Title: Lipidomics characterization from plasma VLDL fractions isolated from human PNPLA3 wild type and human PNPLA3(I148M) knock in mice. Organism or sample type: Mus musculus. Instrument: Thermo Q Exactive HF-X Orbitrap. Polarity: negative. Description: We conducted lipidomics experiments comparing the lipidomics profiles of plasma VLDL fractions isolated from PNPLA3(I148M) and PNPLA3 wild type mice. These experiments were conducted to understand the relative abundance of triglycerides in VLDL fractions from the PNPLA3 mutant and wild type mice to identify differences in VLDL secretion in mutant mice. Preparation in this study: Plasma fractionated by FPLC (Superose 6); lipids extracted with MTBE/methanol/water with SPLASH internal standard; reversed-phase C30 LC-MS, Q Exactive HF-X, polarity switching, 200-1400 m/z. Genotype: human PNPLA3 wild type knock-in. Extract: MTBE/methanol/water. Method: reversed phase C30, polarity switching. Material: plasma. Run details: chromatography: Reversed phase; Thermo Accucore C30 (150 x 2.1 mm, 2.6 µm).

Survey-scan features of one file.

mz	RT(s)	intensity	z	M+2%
871.693	1058	1.1e5	1	-
514.921	1058	8.4e4	-	-
684.616	1059	1.2e5	-	-
212.911	1060	2.6e5	-	-
228.905	1060	1.1e5	-	-
235.919	1060	7.7e4	-	-
983.841	1061	1.3e5	-	-
273.120	1061	7.6e4	-	-
245.989	1062	7.5e4	-	-
346.872	1064	3.1e5	-	-
890.694	1064	1.0e5	-	-
248.997	1065	3.0e5	-	-
304.914	1066	8.6e4	-	-
346.998	1066	7.8e4	-	-
567.537	1066	7.7e4	-	-
325.185	1067	9.9e4	-	-
313.047	1067	8.0e4	-	-
224.822	1070	1.5e5	-	-
248.827	1070	1.0e5	-	-
247.795	1070	7.4e4	-	-
808.624	1071	2.8e5	1	-
257.939	1071	1.8e5	-	-
616.870	1071	8.7e4	-	-
238.008	1071	7.4e4	-	-
913.665	1072	2.5e5	1	-
482.958	1072	1.0e5	-	-
264.934	1072	9.1e4	-	-
500.907	1073	8.0e4	-	-
772.958	1074	9.5e4	-	-
248.943	1075	3.2e5	-	-
874.700	1075	9.8e4	-	-
346.997	1076	9.3e4	-	-
611.562	1076	7.8e4	-	-
793.630	1078	9.9e4	-	-
399.960	1078	9.1e4	-	-
226.966	1079	3.1e5	-	-
1079.860	1079	8.6e4	-	-
306.919	1080	1.2e5	-	-
756.946	1080	1.2e5	-	-
285.909	1080	1.2e5	-	-
920.952	1080	9.2e4	-	-
245.989	1080	8.3e4	-	-
682.592	1081	1.6e5	-	-
550.945	1081	7.7e4	-	-
514.894	1082	1.1e5	-	-
273.121	1082	8.0e4	-	-
482.466	1082	7.7e4	-	-
362.942	1083	1.2e5	-	-
834.638	1083	1.2e5	-	-
735.582	1083	1.2e5	-	-
292.090	1083	7.6e4	-	-
556.502	1083	7.3e4	-	-
656.823	1084	8.9e4	-	-
602.854	1085	7.9e4	-	-
610.842	1086	7.3e4	-	-
249.117	1087	1.1e5	-	-
248.949	1088	2.5e5	-	-
386.130	1088	8.3e4	-	-
235.919	1088	8.2e4	-	-
810.638	1090	9.2e4	-	-
342.053	1090	8.6e4	-	-
248.941	1090	3.5e5	-	-
698.632	1090	1.4e5	-	-
525.490	1090	8.3e4	-	-
346.872	1091	3.5e5	-	-
348.870	1091	2.6e5	-	-
356.901	1091	1.1e5	-	-
248.933	1091	9.7e4	-	-
317.966	1091	7.6e4	-	-
766.619	1091	7.5e4	-	-
212.911	1092	1.8e5	-	-
232.932	1092	1.1e5	-	-
656.577	1093	1.2e5	-	-
567.536	1093	7.9e4	-	-
304.127	1093	7.9e4	-	-
808.624	1095	2.0e5	1	-
244.107	1096	8.4e4	-	-
249.014	1097	8.8e4	-	-
264.934	1097	8.2e4	-	-
238.932	1099	7.9e4	-	-
249.023	1099	1.3e5	-	-
482.467	1099	9.2e4	-	-
331.113	1099	8.6e4	-	-
346.872	1100	3.4e5	-	-
731.624	1100	8.0e4	-	-
208.049	1100	7.8e4	-	-
285.909	1100	7.6e4	-	-
248.827	1101	9.4e4	-	-
995.668	1102	1.5e5	-	-
230.098	1102	1.1e5	-	-
457.167	1102	9.9e4	-	-
709.648	1102	9.0e4	-	-
231.048	1102	8.5e4	-	-
427.156	1102	7.6e4	-	-
399.150	1102	7.3e4	-	-
652.829	1103	1.0e5	-	-
371.168	1103	9.0e4	-	-
513.452	1103	7.4e4	-	-
1063.655	1104	8.6e4	-	-
624.860	1105	9.5e4	-	-
225.897	1105	7.3e4	-	-
799.672	1106	1.1e5	-	-
306.919	1106	1.0e5	-	-
798.607	1106	1.0e5	-	-
924.678	1106	9.7e4	-	-
375.164	1106	8.1e4	-	-
455.412	1107	7.3e4	-	-
483.443	1107	9.9e4	-	-
582.909	1107	9.8e4	-	-
400.108	1107	7.3e4	-	-
484.955	1108	8.4e4	-	-
1029.869	1108	8.1e4	-	-
248.944	1109	3.1e5	-	-
1079.860	1109	2.0e5	1	-
208.073	1109	1.1e5	-	-
273.120	1109	1.1e5	-	-
428.102	1109	9.6e4	-	-
386.130	1109	8.6e4	-	-
793.630	1109	8.1e4	-	-
346.997	1109	8.1e4	-	-
743.596	1109	7.6e4	-	-
248.938	1111	2.2e5	-	-
248.949	1111	2.1e5	-	-
1001.843	1111	1.0e5	-	-
991.903	1112	1.0e5	-	-
500.907	1112	7.6e4	-	-
472.936	1112	7.5e4	-	-
543.027	1112	7.2e4	-	-
495.479	1114	2.2e5	-	-
372.127	1114	8.7e4	-	-
249.116	1115	9.2e4	-	-
840.946	1116	9.3e4	-	-
314.109	1117	8.8e4	-	-
457.167	1117	8.3e4	-	-
219.098	1117	7.4e4	-	-
248.940	1118	3.5e5	-	-
712.647	1118	1.6e5	1	-
482.958	1118	9.5e4	-	-
212.911	1119	2.1e5	-	-
247.795	1119	9.6e4	-	-
232.932	1120	1.2e5	-	-
413.091	1120	1.0e5	-	-
498.785	1120	9.8e4	-	-
552.942	1120	8.1e4	-	-
348.870	1121	3.5e5	-	-
446.906	1121	1.3e5	-	-
399.960	1121	9.8e4	-	-
560.876	1121	9.7e4	-	-
292.090	1121	9.5e4	-	-
510.497	1121	8.6e4	-	-
207.931	1121	1.3e5	-	-
248.829	1121	1.2e5	-	-
624.860	1121	1.1e5	-	-
748.608	1122	2.4e5	-	-
290.119	1122	1.3e5	-	-
236.930	1123	1.3e5	-	-
266.910	1124	9.1e4	-	-
656.823	1125	8.6e4	-	-
224.819	1127	1.6e5	-	-
731.623	1127	8.0e4	-	-
239.903	1127	7.2e4	-	-
249.002	1128	3.6e5	-	-
248.949	1128	2.1e5	-	-
313.047	1128	9.6e4	-	-
348.870	1128	2.7e5	-	-
248.729	1128	9.4e4	-	-
317.965	1128	9.0e4	-	-
484.955	1128	8.0e4	-	-
238.008	1128	7.9e4	-	-
654.825	1129	1.3e5	-	-
225.897	1129	9.6e4	-	-
511.473	1129	8.9e4	-	-
385.939	1129	7.8e4	-	-
375.164	1131	8.2e4	-	-
249.007	1132	3.4e5	-	-
762.602	1132	1.2e5	-	-
554.874	1132	1.1e5	-	-
873.707	1133	1.1e5	-	-
287.070	1133	9.3e4	-	-
428.102	1134	8.0e4	-	-
421.942	1134	7.6e4	-	-
539.505	1135	1.4e5	-	-
229.051	1135	9.9e4	-	-
483.443	1136	8.3e4	-	-
248.949	1137	2.6e5	-	-
694.637	1137	9.7e4	-	-
399.960	1137	8.4e4	-	-
472.936	1137	8.0e4	-	-
344.091	1137	7.5e4	-	-
315.082	1139	8.5e4	-	-
346.872	1140	2.9e5	-	-
273.120	1140	8.6e4	-	-
509.494	1141	2.0e5	-	-
425.400	1141	9.2e4	-	-
224.823	1142	1.3e5	-	-
248.729	1142	9.7e4	-	-
758.942	1142	8.5e4	-	-
579.573	1142	8.5e4	-	-
362.941	1142	8.1e4	-	-
743.595	1142	7.6e4	-	-
212.988	1142	7.4e4	-	-
535.935	1142	7.4e4	-	-
550.880	1143	9.7e4	-	-
736.585	1143	9.1e4	-	-
511.474	1144	8.2e4	-	-
248.831	1144	1.2e5	-	-
556.501	1144	1.1e5	-	-
684.608	1146	1.1e5	-	-
484.954	1146	8.5e4	-	-
238.932	1146	8.5e4	-	-
375.164	1146	7.3e4	-	-
247.094	1147	8.3e4	-	-
203.021	1148	7.2e4	-	-
550.945	1149	8.3e4	-	-
224.819	1150	1.5e5	-	-
362.876	1151	1.0e5	-	-
568.893	1151	7.2e4	-	-
273.120	1151	8.2e4	-	-
427.156	1151	7.8e4	-	-
218.078	1152	1.3e5	-	-
250.964	1152	1.2e5	-	-
248.730	1153	8.4e4	-	-
457.166	1153	8.1e4	-	-
248.937	1154	1.4e5	-	-
276.103	1154	9.5e4	-	-
840.946	1155	1.2e5	-	-
249.118	1155	1.1e5	-	-
262.989	1155	8.6e4	-	-
241.095	1155	8.2e4	-	-
731.622	1155	7.5e4	-	-
207.931	1155	7.3e4	-	-
317.965	1156	8.6e4	-	-
579.573	1157	8.6e4	-	-
543.027	1157	8.4e4	-	-
249.214	1157	8.2e4	-	-
301.524	1157	7.3e4	-	-
231.049	1158	1.0e5	-	-
346.872	1159	3.0e5	-	-
348.870	1159	2.3e5	-	-
736.586	1159	7.4e4	-	-
498.785	1159	1.4e5	-	-
224.822	1160	1.5e5	-	-
838.948	1160	1.5e5	-	-
248.832	1160	8.4e4	-	-
208.049	1160	8.1e4	-	-
411.385	1160	7.4e4	-	-
510.498	1161	9.4e4	-	-
225.897	1161	8.4e4	-	-
550.880	1163	7.7e4	-	-
248.941	1164	3.1e5	-	-
250.159	1164	1.0e5	-	-
236.106	1164	8.1e4	-	-
439.889	1165	8.0e4	-	-
208.073	1166	8.5e4	-	-
238.008	1166	7.8e4	-	-
584.533	1167	8.6e4	-	-
535.935	1167	8.2e4	-	-
612.563	1167	7.4e4	-	-
248.944	1168	2.9e5	-	-
593.588	1169	9.4e4	-	-
1011.871	1169	8.1e4	1	-
511.474	1170	7.7e4	-	-
514.894	1171	1.0e5	-	-
758.943	1171	7.3e4	-	-
582.882	1172	8.1e4	-	-
425.400	1172	7.9e4	-	-
264.934	1173	1.0e5	-	-
249.014	1173	8.4e4	-	-
500.439	1173	8.1e4	-	-
840.946	1174	7.8e4	-	-
253.089	1174	7.6e4	-	-
228.905	1174	1.4e5	-	-
568.892	1174	1.1e5	-	-
248.940	1175	2.6e5	-	-
537.526	1176	2.0e5	-	-
428.101	1176	1.0e5	-	-
362.942	1176	8.8e4	-	-
656.823	1176	8.0e4	-	-
466.945	1176	7.8e4	-	-
249.003	1177	3.3e5	-	-
498.785	1177	1.2e5	-	-
482.958	1177	8.4e4	-	-
358.086	1177	8.2e4	-	-
523.510	1178	1.9e5	-	-
541.483	1178	8.1e4	-	-
317.966	1178	7.5e4	-	-
248.945	1179	2.5e5	-	-
346.997	1179	9.7e4	-	-
202.918	1180	1.2e5	-	-
442.894	1180	1.1e5	-	-
731.623	1180	9.9e4	-	-
203.021	1180	8.9e4	-	-
235.919	1180	7.6e4	-	-
224.818	1181	1.5e5	-	-
231.049	1181	9.8e4	-	-
472.936	1181	9.2e4	-	-
550.945	1181	8.4e4	-	-
535.935	1181	7.9e4	-	-
248.949	1181	2.6e5	-	-
362.876	1184	1.0e5	-	-
610.842	1184	7.6e4	-	-
500.906	1185	8.3e4	-	-
262.124	1185	8.1e4	-	-
538.926	1186	1.0e5	-	-
348.870	1187	2.4e5	-	-
346.872	1187	2.2e5	-	-
793.629	1188	1.0e5	-	-
756.945	1188	1.0e5	-	-
249.119	1188	9.8e4	-	-
511.474	1188	8.8e4	-	-
840.946	1188	8.6e4	-	-
374.907	1190	1.1e5	-	-
294.179	1190	9.0e4	-	-
285.967	1190	8.0e4	-	-
736.586	1190	7.9e4	-	-
485.420	1191	9.1e4	-	-
273.121	1191	8.7e4	-	-
225.897	1191	8.4e4	-	-
219.098	1191	7.4e4	-	-
249.008	1192	3.0e5	-	-
362.941	1194	1.0e5	-	-
248.940	1195	3.1e5	-	-
371.169	1195	7.9e4	-	-
249.002	1196	2.8e5	-	-
304.127	1196	7.4e4	-	-
840.946	1197	9.4e4	-	-
244.107	1197	8.0e4	-	-
442.895	1198	7.3e4	-	-
762.602	1199	1.1e5	-	-
667.624	1199	1.1e5	-	-
539.505	1200	8.6e4	-	-
421.942	1201	8.8e4	-	-
458.895	1201	8.2e4	-	-
331.113	1201	7.8e4	-	-
248.830	1202	1.2e5	-	-
236.106	1202	1.0e5	-	-
467.948	1202	8.4e4	-	-
262.990	1202	7.9e4	-	-
709.647	1203	1.0e5	-	-
535.935	1203	8.8e4	-	-
386.130	1203	8.2e4	-	-
212.988	1203	1.0e5	-	-
372.127	1203	9.4e4	-	-
285.909	1203	8.3e4	-	-
737.582	1203	8.1e4	-	-
507.208	1204	1.5e5	-	-
656.823	1204	9.3e4	-	-
624.860	1204	8.8e4	-	-
348.870	1204	8.0e4	-	-
296.982	1204	7.9e4	-	-
758.943	1204	7.8e4	-	-
249.006	1205	3.2e5	-	-
567.537	1206	1.3e5	-	-
731.623	1206	9.1e4	-	-
249.116	1206	8.9e4	-	-
524.513	1206	8.3e4	-	-
300.976	1206	7.3e4	-	-
241.095	1207	9.1e4	-	-
203.021	1207	7.2e4	-	-
371.902	1208	1.1e5	-	-
344.091	1208	8.8e4	-	-
511.474	1209	8.4e4	-	-
212.911	1210	1.7e5	-	-
317.966	1210	9.7e4	-	-
793.630	1210	8.4e4	-	-
276.104	1210	7.2e4	-	-
552.943	1211	9.4e4	-	-
397.369	1211	7.3e4	-	-
314.109	1211	7.2e4	-	-
267.010	1212	7.7e4	-	-
253.089	1213	8.4e4	-	-
384.949	1214	1.5e5	-	-
595.568	1214	1.1e5	-	-
219.098	1215	8.1e4	-	-
467.948	1216	7.4e4	-	-
257.126	1217	1.1e5	-	-
852.965	1217	8.5e4	-	-
225.897	1217	7.5e4	-	-
208.073	1217	7.3e4	-	-
248.942	1217	3.4e5	-	-
248.997	1217	2.8e5	-	-
249.119	1217	9.8e4	-	-
230.041	1217	9.2e4	-	-
384.084	1217	8.9e4	-	-
428.102	1218	9.9e4	-	-
485.162	1218	7.7e4	-	-
552.545	1218	7.6e4	-	-
249.009	1219	1.6e5	-	-
538.530	1219	7.8e4	-	-
348.870	1220	1.0e5	-	-
249.014	1220	1.0e5	-	-
262.124	1220	7.5e4	-	-
269.140	1221	8.2e4	-	-
383.119	1221	7.4e4	-	-
483.443	1222	1.1e5	-	-
208.072	1223	8.7e4	-	-
375.164	1223	7.5e4	-	-
264.934	1224	9.1e4	-	-
236.106	1224	8.7e4	-	-
429.135	1224	7.9e4	-	-
